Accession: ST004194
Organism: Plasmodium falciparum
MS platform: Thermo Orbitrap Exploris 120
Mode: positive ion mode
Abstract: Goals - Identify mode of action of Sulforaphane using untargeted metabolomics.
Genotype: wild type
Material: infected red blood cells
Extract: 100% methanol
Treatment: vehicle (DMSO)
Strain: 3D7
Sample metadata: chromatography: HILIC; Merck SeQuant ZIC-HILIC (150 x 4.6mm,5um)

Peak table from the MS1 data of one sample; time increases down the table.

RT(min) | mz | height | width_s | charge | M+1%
6.25 | 415.246 | 7.1e5 | 4 | - | -
6.25 | 844.735 | 6.0e5 | 35 | - | -
6.25 | 314.342 | 5.9e5 | 8 | - | -
6.25 | 794.847 | 4.9e5 | 4 | - | -
6.25 | 348.257 | 4.5e5 | 11 | - | -
6.25 | 794.648 | 4.3e5 | 10 | - | -
6.25 | 773.654 | 3.6e5 | 19 | - | -
6.26 | 812.048 | 6.4e5 | 7 | - | -
6.26 | 812.250 | 5.2e5 | 9 | - | -
6.26 | 814.558 | 4.0e5 | 25 | - | -
6.26 | 810.529 | 3.2e5 | 9 | - | -
6.26 | 734.378 | 3.2e5 | 12 | - | -
6.26 | 706.594 | 2.8e5 | 11 | - | -
6.28 | 802.688 | 1.3e6 | 13 | 1 | 30
6.28 | 271.075 | 9.3e5 | 9 | - | -
6.28 | 791.633 | 7.3e5 | 22 | - | -
6.28 | 811.604 | 6.8e5 | 39 | - | -
6.28 | 829.716 | 6.7e5 | 24 | - | -
6.28 | 305.303 | 6.2e5 | 7 | - | -
6.28 | 766.538 | 6.2e5 | 26 | - | -
6.28 | 776.615 | 5.0e5 | 23 | - | -
6.28 | 748.621 | 4.6e5 | 17 | - | -
6.28 | 745.557 | 4.2e5 | 27 | - | -
6.28 | 87.519 | 3.8e5 | 24 | - | -
6.28 | 730.574 | 3.2e5 | 37 | - | -
6.28 | 243.170 | 3.0e5 | 25 | - | -
6.28 | 794.569 | 3.0e5 | 31 | - | -
6.28 | 743.542 | 2.9e5 | 17 | - | -
6.28 | 402.358 | 2.8e5 | 11 | - | -
6.28 | 401.248 | 2.3e5 | 75 | - | -
6.29 | 785.589 | 1.2e6 | 48 | - | -
6.29 | 84.622 | 9.2e5 | 41 | - | -
6.29 | 733.557 | 7.6e5 | 33 | - | -
6.29 | 809.589 | 7.3e5 | 50 | - | -
6.29 | 252.109 | 6.6e5 | 10 | - | -
6.29 | 827.699 | 6.6e5 | 21 | 1 | 63
6.29 | 81.619 | 5.6e5 | 32 | - | -
6.29 | 90.522 | 5.5e5 | 23 | - | -
6.29 | 90.746 | 5.5e5 | 28 | - | -
6.29 | 780.554 | 4.9e5 | 31 | 1 | 57
6.29 | 101.071 | 4.9e5 | 6 | - | -
6.29 | 286.310 | 4.4e5 | 26 | - | -
6.29 | 757.558 | 3.4e5 | 34 | - | -
6.29 | 773.589 | 2.9e5 | 12 | - | -
6.29 | 113.071 | 2.7e5 | 19 | - | -
6.29 | 625.237 | 2.3e5 | 10 | - | -
6.29 | 81.731 | 2.1e5 | 24 | - | -
6.31 | 836.616 | 5.0e5 | 29 | - | -
6.31 | 813.621 | 4.3e5 | 26 | - | -
6.31 | 746.604 | 4.0e5 | 26 | - | -
6.31 | 314.280 | 3.5e5 | 16 | - | -
6.31 | 817.652 | 2.8e5 | 22 | - | -
6.31 | 755.429 | 2.6e5 | 9 | - | -
6.31 | 774.637 | 2.4e5 | 4 | - | -
6.31 | 753.562 | 2.3e5 | 37 | - | -
6.32 | 748.586 | 1.0e6 | 33 | 1 | 53
6.32 | 87.736 | 6.1e5 | 35 | - | -
6.32 | 233.915 | 4.0e5 | 73 | - | -
6.32 | 638.572 | 3.4e5 | 69 | - | -
6.32 | 767.542 | 2.7e5 | 45 | - | -
6.32 | 777.620 | 2.3e5 | 17 | - | -
6.32 | 228.196 | 2.2e5 | 82 | - | -
6.34 | 189.123 | 1.9e6 | 24 | - | -
6.34 | 162.149 | 1.7e6 | 17 | - | -
6.34 | 810.601 | 1.3e6 | 47 | - | -
6.34 | 783.573 | 9.8e5 | 50 | - | -
6.34 | 259.202 | 8.8e5 | 23 | - | -
6.34 | 124.039 | 6.0e5 | 11 | - | -
6.34 | 839.700 | 5.5e5 | 28 | - | -
6.34 | 744.589 | 5.5e5 | 37 | 1 | 55
6.34 | 706.539 | 4.9e5 | 39 | 1 | 59
6.34 | 244.263 | 4.3e5 | 16 | - | -
6.34 | 737.579 | 3.3e5 | 21 | - | -
6.34 | 770.569 | 3.0e5 | 36 | - | -
6.34 | 676.227 | 2.6e5 | 5 | - | -
6.35 | 740.522 | 6.0e5 | 42 | - | -
6.35 | 836.544 | 3.8e5 | 42 | - | -
6.35 | 87.401 | 3.0e5 | 38 | - | -
6.35 | 698.339 | 2.7e5 | 5 | - | -
6.37 | 760.642 | 5.0e5 | 17 | - | -
6.37 | 806.570 | 3.6e5 | 16 | - | -
6.37 | 184.144 | 3.0e5 | 97 | - | -
6.37 | 538.251 | 2.8e5 | 6 | - | -
6.37 | 212.101 | 2.2e5 | 9 | - | -
6.38 | 752.559 | 4.2e5 | 37 | - | -
6.38 | 721.557 | 3.9e5 | 18 | - | -
6.38 | 792.637 | 2.7e5 | 18 | - | -
6.40 | 230.175 | 2.4e5 | 9 | - | -
6.41 | 183.160 | 2.4e5 | 23 | - | -
6.43 | 152.071 | 1.2e6 | 9 | - | -
6.43 | 400.244 | 8.1e5 | 79 | - | -
6.43 | 756.554 | 6.1e5 | 52 | - | -
6.43 | 283.140 | 4.7e5 | 14 | - | -
6.43 | 207.124 | 4.6e5 | 86 | - | -
6.43 | 256.300 | 3.9e5 | 17 | - | -
6.43 | 772.585 | 3.9e5 | 41 | - | -
6.43 | 382.180 | 3.5e5 | 12 | - | -
6.43 | 759.223 | 3.1e5 | 64 | - | -
6.43 | 389.812 | 3.0e5 | 18 | - | -
6.43 | 279.093 | 2.8e5 | 10 | - | -
6.43 | 400.198 | 2.7e5 | 19 | - | -
6.43 | 636.556 | 2.6e5 | 18 | - | -
6.44 | 383.218 | 7.9e5 | 74 | - | -
6.44 | 365.207 | 4.5e5 | 63 | - | -
6.44 | 213.178 | 3.4e5 | 16 | - | -
6.44 | 803.636 | 2.9e5 | 11 | - | -
6.44 | 369.352 | 2.6e5 | 71 | - | -
6.44 | 422.184 | 2.4e5 | 34 | - | -
6.46 | 680.430 | 3.5e5 | 12 | - | -
6.46 | 726.392 | 2.3e5 | 5 | - | -
6.47 | 454.367 | 2.5e5 | 10 | - | -
6.47 | 814.634 | 2.4e5 | 23 | - | -
6.47 | 605.551 | 2.3e5 | 14 | - | -
6.47 | 676.428 | 2.2e5 | 9 | - | -
6.47 | 671.624 | 2.2e5 | 9 | - | -
6.49 | 471.354 | 9.0e5 | 53 | - | -
6.49 | 383.296 | 2.5e5 | 22 | - | -
6.49 | 658.516 | 2.5e5 | 9 | - | -
6.50 | 310.140 | 1.5e6 | 18 | 1 | 18
6.50 | 117.139 | 1.4e6 | 84 | - | -
6.50 | 168.065 | 6.4e5 | 12 | - | -
6.50 | 484.745 | 5.3e5 | 12 | 2 | 53
6.50 | 229.182 | 3.4e5 | 20 | - | -
6.50 | 532.260 | 3.2e5 | 14 | - | -
6.52 | 213.095 | 2.6e5 | 17 | - | -
6.52 | 749.625 | 2.5e5 | 25 | - | -
6.55 | 531.256 | 1.1e6 | 15 | - | -
6.55 | 270.164 | 3.5e5 | 20 | - | -
6.55 | 676.127 | 2.2e5 | 9 | - | -
6.55 | 453.376 | 2.2e5 | 33 | - | -
6.56 | 232.154 | 9.7e5 | 14 | - | -
6.56 | 257.150 | 4.7e5 | 73 | - | -
6.56 | 361.139 | 2.6e5 | 13 | - | -
6.56 | 342.265 | 2.4e5 | 8 | - | -
6.56 | 403.872 | 2.2e5 | 6 | - | -
6.58 | 81.045 | 1.8e6 | 5 | - | -
6.58 | 340.272 | 5.0e5 | 57 | - | -
6.58 | 377.146 | 3.7e5 | 16 | - | -
6.58 | 235.913 | 3.7e5 | 44 | - | -
6.58 | 244.082 | 2.4e5 | 10 | - | -
6.60 | 219.134 | 1.5e6 | 37 | - | -
6.60 | 194.067 | 4.0e5 | 9 | - | -
6.61 | 263.139 | 9.8e5 | 16 | - | -
6.63 | 81.045 | 1.8e6 | 17 | - | -
6.64 | 340.278 | 2.5e5 | 19 | - | -
6.66 | 791.634 | 6.2e5 | 35 | - | -
6.67 | 340.246 | 4.5e5 | 12 | - | -
6.67 | 212.088 | 3.5e5 | 18 | - | -
6.67 | 227.168 | 3.5e5 | 16 | - | -
6.69 | 658.718 | 2.6e5 | 6 | - | -
6.69 | 636.556 | 2.3e5 | 27 | - | -
6.70 | 300.780 | 3.5e5 | 94 | - | -
6.70 | 248.141 | 2.8e5 | 15 | - | -
6.72 | 433.248 | 2.9e5 | 14 | - | -
6.72 | 333.144 | 2.2e5 | 13 | - | -
6.72 | 676.333 | 2.2e5 | 8 | - | -
6.73 | 403.198 | 1.7e6 | 21 | - | -
6.73 | 87.625 | 7.3e5 | 5 | - | -
6.73 | 472.357 | 3.2e5 | 49 | - | -
6.73 | 365.128 | 2.6e5 | 6 | - | -
6.73 | 101.071 | 2.3e5 | 34 | - | -
6.73 | 680.014 | 2.1e5 | 20 | - | -
6.75 | 340.246 | 4.9e5 | 24 | 2 | 46
6.75 | 212.089 | 3.3e5 | 7 | - | -
6.75 | 441.254 | 2.1e5 | 17 | - | -
6.78 | 404.201 | 3.6e5 | 17 | - | -
6.78 | 229.182 | 3.0e5 | 9 | - | -
6.81 | 679.550 | 5.4e5 | 41 | - | -
6.81 | 680.430 | 2.9e5 | 12 | - | -
6.81 | 277.199 | 2.4e5 | 99 | - | -
6.82 | 612.557 | 3.4e5 | 65 | - | -
6.82 | 430.222 | 3.1e5 | 26 | - | -
6.82 | 213.095 | 3.0e5 | 10 | - | -
6.82 | 305.125 | 2.3e5 | 16 | - | -
6.84 | 400.701 | 2.4e5 | 9 | - | -
6.85 | 227.168 | 3.6e5 | 22 | - | -
6.85 | 687.201 | 3.1e5 | 53 | - | -
6.85 | 636.504 | 2.2e5 | 5 | - | -
6.87 | 349.274 | 2.8e5 | 8 | - | -
6.87 | 340.277 | 2.4e5 | 5 | - | -
6.88 | 387.188 | 8.1e5 | 19 | 1 | 16
6.88 | 258.279 | 7.2e5 | 50 | - | -
6.88 | 220.118 | 5.9e5 | 16 | - | -
6.88 | 259.165 | 3.4e5 | 54 | - | -
6.88 | 262.119 | 3.3e5 | 12 | - | -
6.88 | 389.812 | 2.2e5 | 38 | - | -
6.90 | 971.674 | 3.1e5 | 47 | - | -
6.91 | 239.114 | 5.2e5 | 18 | - | -
6.91 | 247.111 | 3.3e5 | 14 | - | -
6.91 | 628.308 | 3.2e5 | 10 | - | -
6.93 | 268.104 | 8.4e5 | 14 | - | -
6.93 | 524.283 | 6.4e5 | 16 | - | -
6.93 | 245.096 | 3.2e5 | 12 | - | -
6.96 | 227.183 | 4.0e5 | 90 | - | -
6.96 | 679.481 | 3.7e5 | 22 | - | -
6.96 | 213.095 | 3.3e5 | 9 | - | -
6.96 | 236.190 | 2.3e5 | 43 | - | -
6.96 | 454.367 | 2.3e5 | 6 | - | -
6.96 | 244.191 | 2.1e5 | 63 | - | -
6.98 | 302.677 | 2.7e5 | 23 | - | -
7.01 | 147.113 | 2.3e5 | 69 | - | -
7.01 | 210.197 | 2.3e5 | 49 | - | -
7.02 | 624.236 | 6.1e5 | 85 | - | -
7.02 | 262.645 | 4.5e5 | 17 | - | -
7.02 | 134.027 | 2.7e5 | 14 | - | -
7.02 | 174.128 | 2.4e5 | 57 | - | -
7.04 | 212.102 | 4.7e5 | 39 | - | -
7.04 | 428.276 | 2.8e5 | 45 | - | -
7.04 | 146.081 | 2.3e5 | 56 | - | -
7.04 | 340.775 | 2.2e5 | 26 | - | -
7.04 | 454.368 | 2.1e5 | 5 | - | -
7.05 | 276.196 | 1.2e6 | 103 | - | -
7.05 | 251.070 | 4.7e5 | 16 | - | -
7.07 | 513.237 | 3.7e5 | 26 | 1 | 38
7.07 | 314.092 | 3.0e5 | 13 | - | -
7.08 | 344.165 | 5.2e5 | 15 | - | -
7.10 | 640.588 | 2.9e5 | 28 | - | -
7.11 | 133.133 | 7.4e5 | 110 | - | -
7.13 | 112.087 | 1.6e6 | 86 | - | -
7.13 | 303.153 | 1.4e6 | 25 | - | -
7.13 | 113.107 | 8.3e5 | 115 | - | -
7.13 | 727.341 | 6.0e5 | 16 | 2 | 80
7.13 | 361.140 | 5.8e5 | 15 | - | -
7.13 | 213.095 | 4.0e5 | 14 | - | -
7.13 | 151.061 | 2.4e5 | 7 | - | -
7.13 | 453.376 | 2.3e5 | 11 | - | -
7.14 | 501.267 | 6.9e5 | 15 | 1 | 31
7.14 | 212.088 | 4.3e5 | 28 | - | -
7.14 | 272.161 | 4.1e5 | 20 | - | -
7.14 | 190.107 | 3.9e5 | 50 | - | -
7.14 | 765.378 | 2.6e5 | 18 | - | -
7.17 | 340.245 | 4.9e5 | 9 | - | -
7.17 | 212.100 | 3.6e5 | 33 | - | -
7.17 | 227.168 | 3.3e5 | 24 | - | -
7.17 | 424.187 | 2.2e5 | 26 | - | -
7.19 | 300.278 | 7.5e5 | 64 | - | -
7.19 | 172.116 | 3.7e5 | 77 | - | -
7.19 | 72.044 | 2.8e5 | 36 | - | -
7.19 | 435.333 | 2.3e5 | 26 | - | -
7.22 | 144.982 | 2.0e6 | 52 | - | -
7.22 | 99.055 | 2.7e5 | 94 | - | -
7.23 | 235.689 | 8.1e5 | 44 | - | -
7.23 | 199.217 | 6.7e5 | 66 | - | -
7.23 | 250.051 | 2.7e5 | 45 | - | -
7.25 | 81.045 | 1.7e6 | 216 | - | -
7.25 | 234.077 | 9.1e5 | 43 | - | -
7.25 | 625.323 | 8.8e5 | 16 | 1 | 33
7.25 | 199.181 | 4.3e5 | 110 | - | -
7.26 | 462.349 | 2.2e6 | 44 | 1 | 23
7.26 | 340.273 | 5.2e5 | 37 | - | -
7.28 | 423.183 | 1.2e6 | 44 | - | -
7.28 | 356.255 | 2.3e5 | 20 | - | -
7.30 | 104.071 | 1.7e6 | 80 | - | -
7.30 | 89.071 | 7.3e5 | 58 | - | -
7.30 | 382.201 | 2.6e5 | 22 | - | -
7.31 | 418.291 | 1.4e6 | 31 | - | -
7.31 | 95.060 | 1.3e6 | 80 | - | -
7.31 | 72.081 | 1.2e6 | 109 | - | -
7.31 | 146.980 | 1.0e6 | 96 | - | -
7.31 | 227.168 | 3.6e5 | 12 | - | -
7.31 | 227.655 | 2.9e5 | 31 | - | -
7.33 | 145.097 | 4.4e5 | 93 | - | -
7.33 | 116.071 | 2.5e5 | 102 | - | -
7.34 | 213.095 | 4.1e5 | 11 | - | -
7.34 | 349.274 | 2.9e5 | 28 | - | -
7.34 | 193.134 | 2.4e5 | 55 | - | -
7.34 | 626.233 | 2.2e5 | 6 | - | -
7.36 | 395.215 | 7.6e5 | 28 | 1 | 22
7.36 | 444.246 | 4.5e5 | 14 | - | -
7.36 | 453.316 | 3.6e5 | 47 | - | -
7.36 | 538.163 | 3.0e5 | 39 | - | -
7.37 | 462.851 | 1.3e6 | 30 | - | -
7.37 | 652.334 | 3.2e5 | 12 | - | -
7.37 | 578.274 | 2.9e5 | 73 | - | -
7.37 | 279.093 | 2.9e5 | 45 | - | -
7.37 | 384.188 | 2.8e5 | 48 | - | -
7.39 | 343.307 | 2.5e5 | 12 | - | -
7.40 | 136.062 | 1.7e6 | 13 | - | -
7.40 | 717.467 | 2.2e5 | 15 | - | -
7.42 | 212.121 | 2.1e6 | 14 | - | -
7.42 | 340.273 | 5.7e5 | 15 | - | -
7.42 | 679.550 | 4.9e5 | 8 | - | -
7.42 | 213.094 | 3.7e5 | 5 | - | -
7.42 | 318.145 | 3.6e5 | 16 | - | -
7.42 | 374.161 | 3.6e5 | 11 | - | -
7.43 | 423.235 | 1.5e6 | 14 | 1 | 26
7.43 | 255.145 | 1.3e6 | 24 | 1 | 17
7.43 | 298.151 | 1.3e6 | 15 | 1 | 16
7.43 | 150.112 | 1.1e6 | 14 | - | -
7.43 | 375.240 | 6.9e5 | 31 | - | -
7.43 | 175.108 | 6.5e5 | 20 | - | -
7.43 | 355.223 | 5.4e5 | 35 | - | -
7.43 | 272.233 | 4.8e5 | 78 | - | -
7.43 | 106.086 | 4.2e5 | 103 | - | -
7.43 | 419.295 | 3.6e5 | 23 | - | -
7.43 | 114.091 | 3.1e5 | 111 | - | -
7.43 | 86.060 | 2.7e5 | 42 | - | -
7.43 | 404.276 | 2.6e5 | 17 | - | -
7.43 | 413.298 | 2.3e5 | 19 | - | -
7.45 | 571.345 | 2.8e5 | 15 | - | -
7.48 | 549.748 | 1.1e6 | 17 | 2 | 62
7.48 | 340.249 | 3.5e5 | 6 | - | -
7.48 | 227.170 | 3.2e5 | 8 | - | -
7.49 | 349.767 | 1.4e6 | 27 | 2 | 28
7.49 | 554.286 | 8.8e5 | 15 | - | -
7.49 | 493.244 | 5.7e5 | 16 | - | -
7.49 | 472.176 | 4.2e5 | 27 | - | -
7.49 | 213.094 | 3.7e5 | 5 | - | -
7.49 | 389.812 | 2.2e5 | 7 | - | -
7.51 | 432.307 | 5.8e5 | 53 | - | -
7.51 | 661.334 | 3.5e5 | 15 | - | -
7.51 | 540.117 | 2.2e5 | 6 | - | -
7.52 | 88.076 | 9.5e5 | 90 | - | -
7.52 | 186.124 | 7.3e5 | 84 | - | -
7.52 | 245.186 | 5.5e5 | 53 | - | -
7.52 | 212.102 | 5.4e5 | 47 | - | -
7.52 | 312.192 | 5.4e5 | 28 | - | -
7.52 | 999.687 | 4.6e5 | 23 | - | -
7.52 | 212.623 | 4.6e5 | 16 | - | -
7.52 | 453.316 | 3.1e5 | 15 | - | -
7.52 | 690.289 | 2.2e5 | 6 | - | -
7.54 | 697.522 | 1.7e6 | 29 | 1 | 35
7.54 | 724.570 | 1.4e6 | 92 | 1 | 41
7.54 | 114.066 | 1.4e6 | 13 | - | -
7.54 | 413.207 | 1.1e6 | 16 | 1 | 23
7.54 | 352.165 | 7.6e5 | 14 | - | -
7.54 | 162.149 | 7.0e5 | 45 | - | -
7.54 | 679.550 | 6.8e5 | 6 | - | -
7.54 | 679.462 | 3.5e5 | 86 | - | -
7.54 | 477.227 | 2.9e5 | 6 | - | -
7.54 | 705.583 | 2.6e5 | 8 | - | -
7.54 | 680.013 | 2.6e5 | 42 | - | -
7.54 | 819.395 | 2.2e5 | 7 | - | -
7.55 | 400.219 | 5.2e5 | 20 | - | -
7.55 | 550.750 | 2.6e5 | 7 | - | -
7.55 | 844.734 | 2.3e5 | 21 | - | -
7.57 | 286.176 | 8.9e5 | 16 | 2 | 31
7.57 | 526.874 | 3.0e5 | 5 | - | -
7.58 | 348.773 | 7.5e5 | 70 | - | -
7.58 | 998.685 | 7.4e5 | 40 | - | -
7.58 | 683.524 | 2.3e5 | 30 | - | -
7.60 | 710.275 | 6.6e5 | 26 | - | -
7.60 | 246.145 | 5.3e5 | 22 | - | -
7.60 | 410.215 | 2.2e5 | 14 | - | -
7.62 | 684.582 | 6.4e5 | 5 | - | -
7.62 | 213.095 | 3.7e5 | 6 | - | -
7.62 | 638.318 | 3.2e5 | 12 | - | -
7.62 | 699.528 | 2.4e5 | 15 | - | -
7.62 | 463.197 | 2.3e5 | 15 | - | -
7.63 | 277.062 | 8.5e5 | 51 | - | -
7.63 | 679.548 | 5.3e5 | 11 | - | -
7.63 | 340.273 | 5.1e5 | 27 | - | -
7.63 | 627.433 | 4.8e5 | 96 | - | -
7.63 | 687.201 | 2.4e5 | 30 | - | -
7.63 | 238.099 | 2.2e5 | 22 | - | -
7.65 | 327.170 | 7.2e5 | 28 | - | -
7.65 | 480.256 | 4.0e5 | 16 | - | -
7.65 | 477.227 | 3.9e5 | 5 | - | -
7.65 | 699.256 | 2.5e5 | 67 | - | -
7.65 | 485.333 | 2.2e5 | 5 | - | -
7.65 | 611.332 | 2.2e5 | 6 | - | -
7.66 | 239.121 | 5.4e5 | 5 | - | -
7.68 | 239.100 | 2.0e6 | 13 | - | -
7.68 | 240.632 | 1.0e6 | 14 | 2 | 36
7.68 | 327.206 | 8.1e5 | 40 | - | -
7.68 | 237.196 | 5.5e5 | 75 | - | -
7.68 | 684.482 | 5.2e5 | 8 | - | -
7.68 | 484.244 | 4.4e5 | 14 | - | -
7.68 | 443.217 | 3.8e5 | 17 | - | -
7.68 | 227.168 | 3.6e5 | 5 | - | -
7.68 | 219.097 | 3.5e5 | 20 | - | -
7.68 | 698.544 | 2.7e5 | 58 | - | -
7.68 | 686.302 | 2.6e5 | 10 | - | -
7.68 | 672.297 | 2.6e5 | 5 | - | -
7.68 | 542.428 | 2.5e5 | 65 | - | -
7.69 | 893.396 | 5.6e5 | 13 | 1 | 52
7.71 | 647.311 | 2.8e5 | 16 | - | -
7.71 | 239.132 | 2.7e5 | 12 | - | -
7.71 | 453.377 | 2.4e5 | 24 | - | -
7.72 | 628.286 | 6.9e5 | 15 | 1 | 23
7.72 | 1027.719 | 2.6e5 | 32 | - | -
7.74 | 72.811 | 2.9e5 | 15 | - | -
7.74 | 262.091 | 2.2e5 | 31 | - | -
7.75 | 850.431 | 3.3e5 | 13 | - | -
7.77 | 804.350 | 8.9e5 | 17 | 2 | 61
7.77 | 214.099 | 5.2e5 | 71 | - | -
7.77 | 213.094 | 4.2e5 | 10 | - | -
7.77 | 855.726 | 4.2e5 | 7 | - | -
7.77 | 312.265 | 2.9e5 | 23 | - | -
7.77 | 613.182 | 2.7e5 | 45 | - | -
7.77 | 147.113 | 2.4e5 | 24 | - | -
7.77 | 566.428 | 2.3e5 | 8 | - | -
7.77 | 86.060 | 2.2e5 | 18 | - | -
7.78 | 685.300 | 7.8e5 | 13 | 2 | 45
7.78 | 399.188 | 7.8e5 | 16 | - | -
7.78 | 350.186 | 4.8e5 | 65 | - | -
7.78 | 657.304 | 4.1e5 | 13 | - | -
7.78 | 229.182 | 3.6e5 | 74 | - | -
7.78 | 1042.449 | 2.8e5 | 13 | - | -
7.80 | 409.212 | 1.0e6 | 51 | - | -
